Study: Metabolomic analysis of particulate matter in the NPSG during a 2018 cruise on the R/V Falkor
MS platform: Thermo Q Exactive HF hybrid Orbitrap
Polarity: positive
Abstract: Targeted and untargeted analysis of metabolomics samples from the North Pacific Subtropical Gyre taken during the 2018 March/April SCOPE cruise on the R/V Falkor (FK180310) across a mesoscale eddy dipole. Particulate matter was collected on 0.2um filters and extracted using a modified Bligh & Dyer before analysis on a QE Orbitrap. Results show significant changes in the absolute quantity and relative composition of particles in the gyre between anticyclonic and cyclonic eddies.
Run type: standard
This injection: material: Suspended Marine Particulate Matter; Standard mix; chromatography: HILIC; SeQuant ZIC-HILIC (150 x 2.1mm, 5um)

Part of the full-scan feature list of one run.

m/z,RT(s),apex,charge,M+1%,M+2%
138.099,252,3.5e4,-,-,-
275.091,252,3.9e4,-,-,-
134.071,254,4.5e4,-,-,-
207.124,254,4.4e4,-,-,-
143.107,254,4.3e4,-,-,-
264.181,254,4.1e4,-,-,-
386.042,254,4.0e4,-,-,-
163.033,254,3.9e4,-,-,-
95.050,255,9.2e4,-,-,-
158.027,255,5.6e4,-,-,-
147.080,255,3.7e4,-,-,-
185.154,256,4.8e4,-,-,-
153.127,257,5.2e4,-,-,-
317.159,257,4.7e4,-,-,-
413.987,257,4.7e4,-,-,-
394.207,257,4.6e4,-,-,-
119.069,257,3.9e4,-,-,-
130.065,258,1.0e5,-,-,-
173.117,258,4.0e4,-,-,-
101.026,258,3.8e4,-,-,-
251.164,259,4.4e4,-,-,-
198.149,260,5.1e4,-,-,-
167.118,260,4.0e4,-,-,-
174.113,261,9.3e4,-,-,-
126.091,261,3.8e4,-,-,-
285.030,262,1.4e5,-,-,-
253.144,262,1.1e5,-,-,-
112.087,262,1.1e5,-,-,-
103.087,262,9.1e4,-,-,-
73.077,262,8.2e4,-,-,-
114.066,262,8.1e4,-,-,-
138.102,262,6.8e4,-,-,-
154.098,262,6.5e4,-,-,-
300.192,262,6.4e4,-,-,-
404.228,262,5.5e4,-,-,-
220.118,262,5.5e4,-,-,-
313.143,262,5.1e4,-,-,-
88.040,262,5.0e4,-,-,-
273.170,262,4.9e4,-,-,-
191.107,262,4.7e4,-,-,-
221.117,262,4.2e4,-,-,-
444.867,262,3.6e4,-,-,-
192.102,262,4.0e4,-,-,-
105.074,262,3.8e4,-,-,-
316.087,263,7.9e4,-,-,-
354.212,263,4.0e4,-,-,-
127.112,263,3.8e4,-,-,-
273.024,263,3.8e4,-,-,-
142.123,263,3.7e4,-,-,-
354.051,264,9.1e4,-,-,-
213.999,264,5.0e4,-,-,-
193.134,264,3.9e4,-,-,-
95.050,265,7.6e4,-,-,-
217.031,265,5.1e4,-,-,-
286.165,265,4.1e4,-,-,-
325.202,266,4.9e4,-,-,-
207.138,266,4.4e4,-,-,-
136.022,266,4.2e4,-,-,-
218.103,266,4.0e4,-,-,-
85.077,268,6.8e4,-,-,-
281.138,268,3.8e4,-,-,-
442.869,269,4.1e4,-,-,-
105.045,270,5.8e4,-,-,-
122.547,270,4.6e4,-,-,-
240.123,270,4.1e4,-,-,-
206.139,270,3.6e4,-,-,-
228.131,272,4.5e4,-,-,-
158.027,272,4.0e4,-,-,-
244.118,273,4.6e4,-,-,-
161.133,273,3.5e4,-,-,-
106.066,274,4.5e4,-,-,-
316.212,276,4.5e4,-,-,-
193.109,276,3.6e4,-,-,-
207.124,277,4.3e4,-,-,-
193.046,277,3.9e4,-,-,-
295.191,277,3.8e4,-,-,-
173.117,277,3.6e4,-,-,-
153.074,277,5.4e4,-,-,-
340.197,277,4.9e4,-,-,-
221.117,278,4.3e4,-,-,-
193.134,278,3.8e4,-,-,-
236.150,278,3.5e4,-,-,-
121.966,279,6.3e4,-,-,-
225.123,279,4.0e4,-,-,-
163.062,280,5.2e4,-,-,-
214.144,280,4.6e4,-,-,-
251.164,280,4.5e4,-,-,-
198.149,281,4.6e4,-,-,-
382.207,281,3.9e4,-,-,-
329.158,282,5.3e4,-,-,-
331.175,282,4.5e4,-,-,-
272.150,282,4.4e4,-,-,-
228.159,282,3.9e4,-,-,-
82.066,283,1.2e5,-,-,-
155.082,283,5.5e4,-,-,-
184.105,283,3.4e4,-,-,-
338.181,284,5.4e4,-,-,-
434.275,284,4.1e4,-,-,-
406.207,284,3.5e4,-,-,-
203.092,285,3.9e4,-,-,-
165.102,285,3.7e4,-,-,-
124.038,286,5.6e4,-,-,-
144.085,287,1.3e5,-,-,-
96.045,287,5.6e4,-,-,-
138.102,287,5.3e4,-,-,-
189.113,287,4.7e4,-,-,-
147.080,287,4.6e4,-,-,-
183.113,287,4.0e4,-,-,-
362.181,287,3.8e4,-,-,-
95.050,288,7.7e4,-,-,-
266.160,288,6.9e4,-,-,-
122.547,288,4.2e4,-,-,-
138.028,288,3.9e4,-,-,-
72.081,289,1.5e5,-,-,-
327.180,289,5.7e4,-,-,-
97.040,289,5.4e4,-,-,-
126.103,289,5.2e4,-,-,-
289.165,289,4.5e4,-,-,-
167.093,290,8.5e4,-,-,-
463.401,290,6.7e4,-,-,-
230.089,290,6.0e4,-,-,-
96.056,290,5.5e4,-,-,-
125.962,290,5.5e4,-,-,-
227.317,290,5.2e4,-,-,-
136.022,290,4.7e4,-,-,-
167.143,290,4.6e4,-,-,-
137.071,290,4.6e4,-,-,-
183.161,290,4.3e4,-,-,-
290.269,290,4.2e4,-,-,-
107.061,290,3.6e4,-,-,-
437.100,291,8.3e4,-,-,-
346.186,291,7.2e4,-,-,-
184.120,291,6.2e4,-,-,-
134.071,291,5.8e4,-,-,-
360.238,292,4.6e4,-,-,-
316.212,292,4.1e4,-,-,-
127.075,293,1.8e5,-,-,-
176.071,293,6.1e4,-,-,-
444.867,293,5.3e4,-,-,-
119.069,293,5.1e4,-,-,-
244.118,293,4.6e4,-,-,-
219.142,294,1.4e5,-,-,-
168.033,294,1.3e5,-,-,-
394.244,294,9.2e4,-,-,-
150.066,294,7.9e4,-,-,-
362.181,294,5.4e4,-,-,-
439.102,294,5.4e4,-,-,-
85.077,294,5.3e4,-,-,-
160.097,294,5.3e4,-,-,-
404.228,294,5.2e4,-,-,-
394.207,294,4.4e4,-,-,-
168.044,294,4.3e4,-,-,-
184.105,294,3.9e4,-,-,-
231.029,295,1.5e5,-,-,-
349.099,295,1.5e5,-,-,-
252.122,295,1.4e5,-,-,-
125.702,295,1.0e5,-,-,-
126.433,295,9.0e4,-,-,-
207.073,295,8.9e4,-,-,-
434.239,295,5.9e4,-,-,-
85.065,295,5.6e4,-,-,-
275.149,295,5.4e4,-,-,-
315.301,295,5.3e4,-,-,-
64.017,295,4.9e4,-,-,-
167.118,295,4.5e4,-,-,-
137.060,295,4.3e4,-,-,-
132.066,295,4.1e4,-,-,-
272.055,296,1.6e5,-,-,-
308.073,296,9.6e4,-,-,-
396.089,296,7.5e4,-,-,-
413.987,296,5.4e4,-,-,-
113.096,296,5.3e4,-,-,-
125.090,296,5.3e4,-,-,-
142.123,296,4.8e4,-,-,-
214.144,296,4.6e4,-,-,-
422.275,296,4.4e4,-,-,-
106.066,296,4.2e4,-,-,-
180.045,297,5.2e4,-,-,-
173.081,297,4.8e4,-,-,-
357.191,297,4.8e4,-,-,-
348.202,298,1.5e5,-,-,-
271.190,298,4.7e4,-,-,-
137.107,298,4.3e4,-,-,-
226.108,298,4.3e4,-,-,-
119.090,298,4.1e4,-,-,-
95.050,298,8.7e4,-,-,-
337.205,298,6.0e4,-,-,-
308.207,298,5.3e4,-,-,-
251.164,298,4.9e4,-,-,-
134.071,298,4.8e4,-,-,-
183.161,298,4.4e4,-,-,-
420.223,298,4.1e4,-,-,-
113.035,299,9.3e4,-,-,-
158.027,299,5.6e4,-,-,-
221.117,299,4.9e4,-,-,-
192.138,299,4.2e4,-,-,-
360.202,300,6.9e4,-,-,-
199.133,300,5.4e4,-,-,-
136.076,300,4.8e4,-,-,-
272.186,300,4.1e4,-,-,-
